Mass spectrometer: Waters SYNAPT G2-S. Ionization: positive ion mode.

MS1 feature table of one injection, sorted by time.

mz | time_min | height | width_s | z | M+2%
118.059 | 11.00 | 7.2e2 | 19 | - | -
453.222 | 11.00 | 6.2e2 | 9 | - | -
182.958 | 11.00 | 6.1e2 | 29 | - | -
381.136 | 11.00 | 5.5e2 | 5 | - | -
337.108 | 11.03 | 3.6e4 | 7 | 1 | -
149.054 | 11.03 | 6.5e3 | 7 | - | -
353.083 | 11.03 | 4.7e3 | 7 | - | -
357.243 | 11.03 | 1.4e3 | 8 | - | -
581.273 | 11.03 | 9.3e2 | 6 | - | -
395.213 | 11.03 | 9.1e2 | 14 | - | -
307.190 | 11.03 | 6.4e2 | 12 | - | -
365.196 | 11.03 | 6.4e2 | 6 | - | -
341.199 | 11.03 | 5.7e2 | 24 | - | -
576.319 | 11.03 | 5.0e2 | 13 | - | -
253.140 | 11.06 | 1.3e3 | 6 | - | -
597.247 | 11.06 | 7.9e2 | 11 | - | -
209.151 | 11.10 | 8.3e2 | 18 | - | -
839.327 | 11.15 | 1.0e4 | 10 | 1 | 19
823.351 | 11.15 | 8.3e3 | 9 | 1 | 15
818.395 | 11.15 | 3.7e3 | 7 | 1 | -
283.189 | 11.15 | 9.1e2 | 16 | - | -
354.290 | 11.19 | 2.2e3 | 10 | - | -
359.246 | 11.19 | 9.0e2 | 7 | - | -
783.359 | 11.19 | 6.1e2 | 10 | - | -
175.128 | 11.19 | 6.0e2 | 9 | - | -
432.895 | 11.21 | 4.4e3 | 12 | - | -
430.898 | 11.21 | 4.4e3 | 12 | - | -
320.922 | 11.21 | 2.4e3 | 5 | - | -
428.900 | 11.21 | 2.2e3 | 5 | - | -
314.344 | 11.21 | 1.9e3 | 7 | - | -
318.925 | 11.21 | 1.9e3 | 5 | - | -
402.365 | 11.25 | 1.0e4 | 5 | 1 | -
332.335 | 11.25 | 7.2e3 | 7 | 1 | -
322.183 | 11.25 | 1.1e3 | 8 | - | -
283.265 | 11.25 | 8.7e2 | 7 | - | -
323.185 | 11.25 | 5.1e2 | 7 | - | -
301.078 | 11.25 | 5.0e2 | 42 | - | -
213.886 | 11.28 | 5.9e2 | 27 | - | -
200.142 | 11.28 | 5.5e2 | 55 | - | -
251.163 | 11.30 | 1.5e3 | 11 | - | -
